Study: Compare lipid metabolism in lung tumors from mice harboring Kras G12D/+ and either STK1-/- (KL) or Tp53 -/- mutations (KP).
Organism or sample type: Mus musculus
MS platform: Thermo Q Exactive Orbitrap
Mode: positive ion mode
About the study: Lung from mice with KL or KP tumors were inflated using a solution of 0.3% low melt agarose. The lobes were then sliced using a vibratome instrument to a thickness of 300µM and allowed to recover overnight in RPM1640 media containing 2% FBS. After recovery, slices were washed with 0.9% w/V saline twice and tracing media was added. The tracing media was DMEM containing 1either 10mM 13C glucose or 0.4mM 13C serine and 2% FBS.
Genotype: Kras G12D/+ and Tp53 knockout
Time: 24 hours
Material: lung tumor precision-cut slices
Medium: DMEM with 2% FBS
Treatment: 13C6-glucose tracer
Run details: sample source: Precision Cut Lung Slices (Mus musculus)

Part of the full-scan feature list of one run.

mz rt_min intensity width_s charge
827.663 11.24 6.9e5 7 -
917.583 11.24 6.9e5 5 -
1774.120 11.25 5.0e6 5 1
928.833 11.25 1.6e6 29 -
740.562 11.25 1.6e6 4 -
872.594 11.25 1.2e6 6 1
639.574 11.25 1.2e6 6 -
736.548 11.25 9.5e5 5 -
643.587 11.25 9.4e5 5 1
635.561 11.25 9.1e5 6 -
920.769 11.26 4.5e6 69 1
882.570 11.26 3.8e6 6 1
914.623 11.26 2.4e6 6 1
739.558 11.26 2.0e6 4 -
765.536 11.26 1.9e6 10 -
583.323 11.26 1.5e6 7 -
738.555 11.26 1.5e6 4 -
513.536 11.26 1.1e6 4 -
906.791 11.26 1.1e6 21 -
889.618 11.26 1.1e6 6 -
822.563 11.26 1.1e6 6 -
737.551 11.26 1.0e6 4 -
937.803 11.26 9.6e5 16 -
636.564 11.26 9.5e5 5 -
900.608 11.26 7.5e5 4 -
901.609 11.26 7.2e5 4 1
794.553 11.27 5.2e6 6 1
675.589 11.27 5.1e6 4 1
620.565 11.27 5.0e6 7 1
809.604 11.27 2.8e6 5 1
734.568 11.27 1.8e6 5 -
1791.146 11.27 1.3e6 5 -
637.567 11.27 1.1e6 5 1
905.790 11.27 1.1e6 4 -
692.592 11.27 1.0e6 5 -
933.866 11.27 9.8e5 18 -
869.583 11.27 9.3e5 6 -
603.292 11.27 9.1e5 3 -
658.525 11.27 8.9e5 4 -
1000.831 11.27 8.6e5 18 -
1727.118 11.27 8.4e5 9 -
917.633 11.27 8.2e5 5 -
932.769 11.27 7.9e5 13 -
827.730 11.27 7.3e5 14 -
858.782 11.27 6.6e5 5 -
618.584 11.27 6.6e5 8 -
861.763 11.28 1.2e6 21 1
829.554 11.28 1.1e6 5 -
686.511 11.28 8.9e5 4 -
951.819 11.28 6.8e6 28 1
832.569 11.28 3.6e6 8 1
789.573 11.28 2.1e6 4 1
512.197 11.28 1.9e6 12 -
785.560 11.28 1.8e6 4 1
799.584 11.28 1.0e6 4 -
864.792 11.28 7.7e5 17 -
848.832 11.28 6.9e5 13 -
802.595 11.28 6.7e5 11 -
700.548 11.29 2.2e6 6 -
699.545 11.29 2.1e6 5 -
910.548 11.29 1.9e6 7 -
705.564 11.29 1.8e6 5 1
835.579 11.29 1.4e6 7 -
913.803 11.29 7.5e5 15 -
698.541 11.30 2.7e6 5 -
828.553 11.30 2.1e6 6 -
846.594 11.30 1.7e6 5 1
766.539 11.30 1.7e6 6 -
823.548 11.30 1.6e6 5 1
858.753 11.30 1.6e6 17 -
932.863 11.30 1.2e6 26 -
1723.100 11.30 1.1e6 4 1
1261.815 11.30 9.8e5 4 1
728.577 11.30 9.1e5 2 -
874.664 11.30 7.8e5 4 -
714.506 11.30 7.1e5 5 -
616.578 11.30 6.9e5 8 -
840.574 11.31 4.5e6 5 1
887.005 11.31 2.0e6 4 1
843.583 11.31 1.3e6 6 1
844.613 11.31 1.3e6 4 1
727.575 11.31 1.2e6 7 -
649.400 11.31 1.1e6 6 -
873.621 11.32 1.7e6 6 1
813.976 11.32 1.0e6 6 2
1774.007 11.32 8.5e5 5 -
767.581 11.33 3.0e6 6 -
802.557 11.33 2.6e6 5 1
805.574 11.33 2.1e6 6 1
1699.100 11.33 1.8e6 5 1
856.594 11.33 1.6e6 5 1
797.591 11.33 1.0e6 7 -
1675.099 11.33 1.0e6 8 1
767.541 11.33 7.0e5 12 -
1626.945 11.33 6.6e5 5 1
816.574 11.34 6.8e6 5 1
763.567 11.34 4.5e6 5 1
761.560 11.34 4.4e6 6 -
662.511 11.34 4.2e6 5 1
819.584 11.34 4.2e6 5 1
762.563 11.34 3.7e6 6 -
781.569 11.34 3.4e6 5 1
822.594 11.34 2.9e6 5 1
769.586 11.34 1.7e6 7 1
736.490 11.34 1.7e6 6 -
719.531 11.34 1.6e6 5 -
916.589 11.34 1.4e6 6 -
887.507 11.34 1.1e6 4 2
841.558 11.34 9.9e5 8 -
858.524 11.34 9.7e5 9 -
803.589 11.34 7.2e5 5 -
913.579 11.35 3.9e6 5 -
799.547 11.35 3.6e6 5 1
1026.693 11.35 1.0e6 6 1
1484.070 11.35 7.7e5 6 1
716.522 11.35 7.2e6 6 1
930.606 11.35 6.8e6 6 -
933.616 11.35 2.1e6 6 1
1487.079 11.35 9.3e5 5 -
563.539 11.35 7.8e5 6 -
739.500 11.35 7.2e5 5 -
656.560 11.36 2.8e6 7 1
795.583 11.36 2.6e6 6 1
778.556 11.36 1.4e6 4 1
917.592 11.36 9.8e5 6 -
1648.078 11.36 7.8e5 4 -
1543.076 11.36 7.7e5 7 -
797.530 11.36 6.8e5 8 -
753.573 11.37 7.0e6 5 -
1463.078 11.37 2.6e6 5 1
1460.068 11.37 2.2e6 6 -
796.548 11.37 1.7e6 5 1
814.578 11.37 1.0e6 4 -
736.584 11.37 9.6e5 6 -
1505.079 11.37 9.5e5 5 1
1600.081 11.37 8.6e5 7 1
694.479 11.37 7.9e5 6 -
1587.085 11.37 7.9e5 3 -
862.785 11.38 3.3e6 30 -
840.555 11.38 2.6e6 9 -
772.547 11.38 1.1e6 10 1
712.491 11.39 4.0e6 5 1
752.519 11.39 3.5e6 8 1
591.534 11.39 3.1e6 6 1
843.815 11.39 2.1e6 18 -
838.798 11.39 2.0e6 15 -
667.537 11.39 1.0e6 4 1
817.559 11.39 9.7e5 6 -
1624.079 11.39 9.7e5 7 1
755.579 11.39 9.6e5 4 -
547.471 11.39 8.2e5 13 -
859.529 11.39 7.7e5 15 -
748.598 11.39 7.3e5 9 1
691.500 11.40 2.8e6 5 1
1461.071 11.40 2.1e6 6 -
715.501 11.40 1.5e6 5 1
859.757 11.40 1.2e6 16 -
905.756 11.40 8.7e5 8 -
828.703 11.40 8.0e5 10 -
1678.113 11.40 7.3e5 6 -
828.764 11.41 5.5e6 18 -
785.605 11.41 4.0e6 5 1
863.788 11.41 2.1e6 26 -
768.581 11.41 1.9e6 8 -
840.804 11.41 1.6e6 17 -
814.594 11.41 1.1e6 5 -
927.810 11.42 3.9e6 19 -
907.637 11.42 2.2e6 5 1
834.525 11.42 2.1e6 10 1
841.808 11.42 1.9e6 18 1
845.821 11.42 1.8e6 16 1
594.544 11.42 1.3e6 6 -
1701.110 11.42 1.2e6 13 1
974.797 11.42 7.6e5 8 -
923.637 11.42 7.4e5 7 -
540.535 11.42 7.3e5 5 -
929.755 11.42 7.0e5 10 1
1464.893 11.42 6.6e5 4 -
835.788 11.42 5.6e6 18 1
784.584 11.42 1.9e6 4 1
760.584 11.42 8.9e5 3 -
842.590 11.42 8.3e5 4 -
811.579 11.43 7.4e6 6 1
839.801 11.43 2.1e6 19 -
946.785 11.43 1.6e6 8 -
1255.788 11.43 1.1e6 4 1
516.425 11.43 1.1e6 4 -
534.487 11.43 1.0e6 5 1
738.542 11.43 7.8e5 5 -
888.792 11.43 7.5e5 18 -
825.693 11.43 6.9e5 7 -
774.711 11.43 6.9e5 7 -
632.560 11.44 7.4e6 5 1
827.761 11.44 7.0e6 18 -
826.758 11.44 6.9e6 17 -
830.771 11.44 5.8e6 18 -
834.785 11.44 4.3e6 20 -
909.616 11.44 4.1e6 5 1
892.589 11.44 3.3e6 5 1
886.785 11.44 3.1e6 14 -
